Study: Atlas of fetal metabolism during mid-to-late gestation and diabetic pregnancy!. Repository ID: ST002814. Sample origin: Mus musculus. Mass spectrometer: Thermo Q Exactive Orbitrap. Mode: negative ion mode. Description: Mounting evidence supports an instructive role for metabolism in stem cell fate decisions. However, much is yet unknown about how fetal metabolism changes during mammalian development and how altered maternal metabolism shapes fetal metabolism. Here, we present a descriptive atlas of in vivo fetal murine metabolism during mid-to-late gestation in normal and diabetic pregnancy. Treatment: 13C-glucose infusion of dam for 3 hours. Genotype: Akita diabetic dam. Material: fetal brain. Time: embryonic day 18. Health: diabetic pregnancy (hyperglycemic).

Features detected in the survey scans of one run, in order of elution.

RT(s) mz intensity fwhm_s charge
89 431.134 9.5e4 35 -
89 329.247 8.5e4 18 -
89 313.077 7.3e4 18 -
89 250.143 6.0e4 24 -
89 90.951 5.9e4 21 -
89 564.341 5.4e4 12 -
89 183.009 4.7e4 18 -
89 801.570 4.6e4 41 -
89 645.444 4.5e4 32 -
89 91.063 4.0e4 18 -
89 72.590 3.8e4 12 -
92 280.229 2.0e5 24 -
92 297.242 2.0e5 24 -
92 384.309 1.8e5 30 -
92 305.246 1.7e5 24 -
92 311.294 1.6e5 24 -
92 401.288 1.3e5 24 -
92 91.176 1.3e5 33 -
92 280.302 1.1e5 24 -
92 88.172 9.8e4 27 -
92 270.206 8.8e4 18 -
92 259.244 7.6e4 18 -
92 307.262 7.5e4 12 -
92 838.519 7.3e4 27 -
92 269.088 6.7e4 21 -
92 84.946 6.3e4 12 -
92 85.170 6.0e4 18 -
92 93.618 5.8e4 12 -
92 421.223 5.7e4 18 -
92 799.559 5.7e4 35 -
92 362.235 5.5e4 18 -
92 341.177 5.4e4 24 -
92 88.059 5.3e4 32 -
92 804.572 5.3e4 32 -
92 225.184 5.1e4 21 -
92 87.837 5.0e4 30 -
92 91.242 4.9e4 32 -
92 96.285 3.8e4 15 -
95 280.218 2.1e5 18 -
95 279.232 2.0e5 24 -
95 255.275 2.0e5 18 -
95 186.112 1.9e5 35 -
95 340.247 1.8e5 21 -
95 329.267 1.8e5 27 -
95 280.392 1.7e5 30 1
95 255.184 1.6e5 21 -
95 285.220 1.6e5 27 -
95 326.267 1.6e5 30 -
95 298.237 1.4e5 24 -
95 555.269 1.4e5 27 1
95 283.313 1.3e5 21 -
95 280.332 1.2e5 27 -
95 391.246 1.1e5 21 -
95 400.304 1.1e5 24 -
95 342.246 1.0e5 30 -
95 255.204 9.7e4 21 -
95 307.274 8.5e4 27 -
95 343.156 8.3e4 24 -
95 508.469 7.9e4 15 -
95 278.298 7.5e4 18 -
95 776.543 6.6e4 36 -
95 341.268 6.6e4 21 -
95 255.123 6.5e4 32 -
95 91.287 6.3e4 35 -
95 283.232 5.9e4 21 -
95 297.277 5.5e4 30 -
95 70.816 5.5e4 27 -
95 778.555 5.5e4 30 -
95 800.563 5.2e4 21 -
95 309.278 5.1e4 30 -
95 283.326 4.4e4 21 -
95 223.027 3.5e4 31 -
98 385.163 1.9e5 21 1
98 341.242 1.7e5 21 -
98 524.296 1.6e5 21 -
98 276.232 1.5e5 24 -
98 269.138 1.3e5 18 -
98 239.058 1.3e5 39 -
98 227.218 1.2e5 18 -
98 299.257 1.1e5 24 -
98 283.208 1.0e5 30 -
98 356.279 8.3e4 27 -
98 412.187 7.9e4 12 -
98 293.175 7.8e4 35 -
98 323.268 7.0e4 18 -
98 568.264 6.9e4 21 -
98 197.153 6.8e4 21 -
98 283.136 6.5e4 27 -
98 427.319 6.5e4 27 -
98 815.523 6.1e4 32 -
98 248.079 5.9e4 30 -
98 70.317 5.8e4 24 -
98 291.122 5.8e4 27 -
98 341.193 5.8e4 24 -
98 182.896 5.6e4 39 -
98 213.148 5.5e4 21 -
98 671.457 4.9e4 21 -
98 91.286 3.8e4 27 -
101 478.290 1.9e5 27 -
101 355.166 1.4e5 24 -
101 198.184 1.4e5 21 -
101 211.132 1.0e5 27 -
101 401.158 9.9e4 18 -
101 253.143 9.1e4 18 -
101 720.893 8.6e4 24 -
101 763.556 8.3e4 30 -
101 322.237 8.2e4 27 -
101 252.232 6.0e4 18 -
101 462.296 5.6e4 18 -
104 165.039 1.8e5 21 -
104 500.275 1.8e5 24 1
104 155.106 1.8e5 18 -
104 308.222 1.1e5 21 -
104 341.278 9.4e4 24 -
104 464.311 8.7e4 18 -
104 482.251 8.2e4 27 2
104 169.121 6.8e4 27 -
104 580.322 6.8e4 15 -
104 91.038 4.5e4 134 -
104 199.132 4.3e4 24 -
107 163.074 1.8e5 12 -
107 328.247 1.7e5 21 -
107 436.280 1.7e5 18 -
107 409.233 1.4e5 21 -
107 141.090 1.3e5 21 -
107 171.101 1.3e5 33 -
107 242.174 1.2e5 15 -
107 148.950 1.2e5 18 -
107 187.132 7.3e4 18 -
107 619.284 7.2e4 24 -
107 604.322 6.7e4 21 -
107 243.158 6.5e4 21 -
107 326.232 5.9e4 18 -
107 184.132 4.6e4 15 -
107 450.260 4.2e4 15 -
107 241.143 3.8e4 30 -
107 227.127 3.6e4 18 -
107 152.033 3.0e4 317 -
110 528.290 1.6e5 18 -
110 465.141 1.2e5 21 -
110 257.138 9.2e4 18 -
110 345.205 7.5e4 21 -
110 185.116 6.6e4 27 -
113 213.111 6.0e4 18 -
113 241.106 5.7e4 18 -
113 155.069 5.0e4 18 -
113 377.267 4.9e4 30 -
113 156.101 3.8e4 27 -
113 99.043 3.7e4 97 -
113 167.052 2.8e4 289 -
116 916.465 1.8e5 18 2
116 173.116 1.2e5 21 -
116 222.042 9.0e4 12 -
116 127.075 8.7e4 18 -
116 218.047 8.3e4 12 -
116 182.936 5.6e4 24 -
116 243.122 5.5e4 21 -
116 145.085 5.4e4 15 -
116 347.221 4.4e4 15 -
116 197.080 3.9e4 15 -
116 211.096 3.4e4 18 -
116 136.038 3.1e4 22 -
116 175.096 2.9e4 21 -
119 183.101 1.8e5 15 -
119 173.080 1.3e5 18 -
119 201.111 1.1e5 15 -
119 169.085 9.1e4 36 -
119 233.101 8.5e4 18 -
119 185.080 8.0e4 27 -
119 187.096 7.7e4 18 -
119 365.231 7.5e4 9 -
119 200.127 7.3e4 18 -
119 189.111 6.8e4 18 -
119 172.132 6.7e4 9 -
119 226.107 6.2e4 33 -
119 215.091 5.3e4 46 -
119 162.021 5.2e4 9 -
119 213.076 4.1e4 41 -
119 227.091 3.4e4 57 -
119 249.148 3.1e4 141 -
122 145.049 1.4e5 54 -
122 220.063 1.1e5 16 -
122 113.022 9.2e4 45 -
122 140.070 8.9e4 41 -
122 273.090 6.7e4 25 -
122 182.970 6.3e4 119 -
122 201.075 4.5e4 73 -
122 299.112 4.0e4 22 -
122 243.086 3.6e4 22 -
122 173.043 3.5e4 97 -
122 216.086 2.0e4 25 -
125 188.091 1.5e5 35 1
125 184.060 8.1e4 41 -
125 139.005 4.9e4 89 -
125 156.065 4.8e4 82 -
125 310.128 3.8e4 38 -
125 102.062 3.8e4 73 -
125 208.027 3.5e4 22 -
125 191.101 3.5e4 22 -
125 187.059 2.6e4 218 -
